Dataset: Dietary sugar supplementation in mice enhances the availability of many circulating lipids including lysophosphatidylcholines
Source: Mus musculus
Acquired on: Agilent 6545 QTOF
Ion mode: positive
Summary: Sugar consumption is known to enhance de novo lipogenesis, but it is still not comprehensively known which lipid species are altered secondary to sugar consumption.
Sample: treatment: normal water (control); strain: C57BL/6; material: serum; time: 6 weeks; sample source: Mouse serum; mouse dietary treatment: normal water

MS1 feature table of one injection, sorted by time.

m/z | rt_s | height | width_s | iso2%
894.7 | 1318 | 4.9e2 | 7 | -
959.8 | 1318 | 2.9e2 | 4 | -
672.4 | 1319 | 3.0e2 | 3 | -
678.5 | 1320 | 2.5e2 | 4 | -
733.6 | 1322 | 2.6e2 | 3 | -
712.6 | 1322 | 1.6e3 | 6 | -
370.4 | 1322 | 3.7e2 | 7 | -
933.3 | 1323 | 1.3e3 | 5 | -
936.3 | 1323 | 6.8e2 | 5 | -
1012.7 | 1324 | 3.6e2 | 4 | -
369.4 | 1324 | 1.3e3 | 9 | -
864.6 | 1324 | 2.9e2 | 3 | -
934.3 | 1325 | 1.1e3 | 6 | -
671.6 | 1325 | 9.7e2 | 7 | -
776.7 | 1325 | 9.1e2 | 9 | -
765.6 | 1325 | 5.4e2 | 134 | -
981.8 | 1325 | 4.4e2 | 8 | -
1003.7 | 1326 | 6.5e2 | 6 | -
1031.7 | 1326 | 6.0e2 | 6 | -
790.7 | 1326 | 2.9e2 | 5 | -
383.3 | 1326 | 5.3e2 | 6 | -
963.7 | 1327 | 9.5e2 | 9 | -
1061.8 | 1327 | 8.9e2 | 3 | -
1030.7 | 1327 | 8.6e2 | 7 | -
982.8 | 1327 | 4.4e2 | 6 | -
997.8 | 1327 | 4.0e2 | 5 | -
1110.9 | 1328 | 5.5e2 | 4 | -
1045.7 | 1328 | 1.1e3 | 6 | -
1013.7 | 1329 | 7.3e2 | 8 | -
798.7 | 1329 | 6.2e2 | 6 | -
1021.7 | 1329 | 8.5e2 | 6 | -
1074.9 | 1329 | 5.6e2 | 6 | -
367.3 | 1329 | 4.8e2 | 15 | -
812.7 | 1329 | 3.1e2 | 4 | -
1060.8 | 1330 | 1.5e3 | 6 | 29
864.7 | 1330 | 9.9e2 | 4 | -
1086.9 | 1330 | 3.7e2 | 3 | -
440.4 | 1330 | 3.2e2 | 5 | -
283.3 | 1330 | 6.8e2 | 2 | -
935.8 | 1330 | 3.2e2 | 3 | -
515.4 | 1331 | 4.1e2 | 15 | -
964.7 | 1331 | 3.5e2 | 4 | -
920.7 | 1331 | 3.2e2 | 4 | -
1022.7 | 1331 | 6.1e2 | 5 | -
752.6 | 1331 | 3.5e2 | 2 | -
766.7 | 1332 | 9.1e2 | 5 | -
934.8 | 1332 | 3.7e2 | 5 | -
637.6 | 1332 | 4.0e2 | 10 | -
774.7 | 1332 | 3.3e2 | 3 | -
960.8 | 1333 | 4.5e2 | 8 | -
633.6 | 1333 | 3.9e2 | 3 | -
780.7 | 1333 | 3.8e2 | 3 | -
939.7 | 1333 | 3.5e2 | 2 | -
895.7 | 1333 | 8.1e2 | 6 | -
869.7 | 1333 | 5.9e2 | 6 | -
659.6 | 1333 | 5.9e2 | 5 | -
892.7 | 1333 | 2.8e2 | 2 | -
687.6 | 1334 | 9.4e2 | 7 | -
938.7 | 1334 | 2.8e2 | 2 | -
752.7 | 1336 | 5.5e2 | 6 | -
757.6 | 1337 | 3.1e2 | 4 | -
954.8 | 1338 | 1.8e3 | 5 | 25
1056.7 | 1338 | 9.6e2 | 6 | -
1029.7 | 1338 | 9.2e2 | 6 | -
928.7 | 1338 | 4.1e2 | 3 | -
1007.8 | 1338 | 3.9e2 | 8 | -
959.7 | 1338 | 3.0e2 | 3 | -
1039.7 | 1338 | 1.0e3 | 6 | -
822.7 | 1338 | 7.5e2 | 6 | -
623.5 | 1338 | 3.6e2 | 3 | -
1022.8 | 1339 | 9.4e2 | 3 | -
440.4 | 1339 | 3.9e2 | 3 | -
1040.7 | 1339 | 7.9e2 | 5 | -
1008.8 | 1339 | 6.5e2 | 5 | -
795.6 | 1340 | 1.5e3 | 5 | 20
197.1 | 1340 | 4.7e2 | 4 | -
1042.8 | 1340 | 1.5e3 | 5 | -
654.6 | 1340 | 3.7e2 | 3 | -
788.7 | 1341 | 1.6e3 | 6 | 18
1000.8 | 1341 | 1.5e3 | 8 | -
839.7 | 1341 | 4.1e2 | 6 | -
748.5 | 1341 | 3.4e2 | 24 | -
1048.7 | 1341 | 3.2e2 | 2 | -
1021.7 | 1341 | 1.3e3 | 6 | -
1086.9 | 1341 | 7.5e2 | 5 | -
1060.8 | 1341 | 3.6e2 | 3 | -
996.8 | 1341 | 2.5e2 | 2 | -
817.6 | 1342 | 1.0e3 | 6 | -
990.8 | 1342 | 8.7e2 | 6 | -
893.7 | 1342 | 4.6e2 | 3 | -
1047.7 | 1342 | 3.5e2 | 3 | -
960.8 | 1343 | 5.4e2 | 7 | -
776.6 | 1343 | 4.2e2 | 4 | -
709.6 | 1343 | 4.1e2 | 3 | -
945.7 | 1343 | 3.0e2 | 3 | -
937.7 | 1344 | 6.3e2 | 7 | -
961.8 | 1344 | 4.4e2 | 11 | -
936.7 | 1344 | 3.9e2 | 8 | -
920.8 | 1344 | 3.2e2 | 4 | -
890.7 | 1345 | 1.5e3 | 12 | -
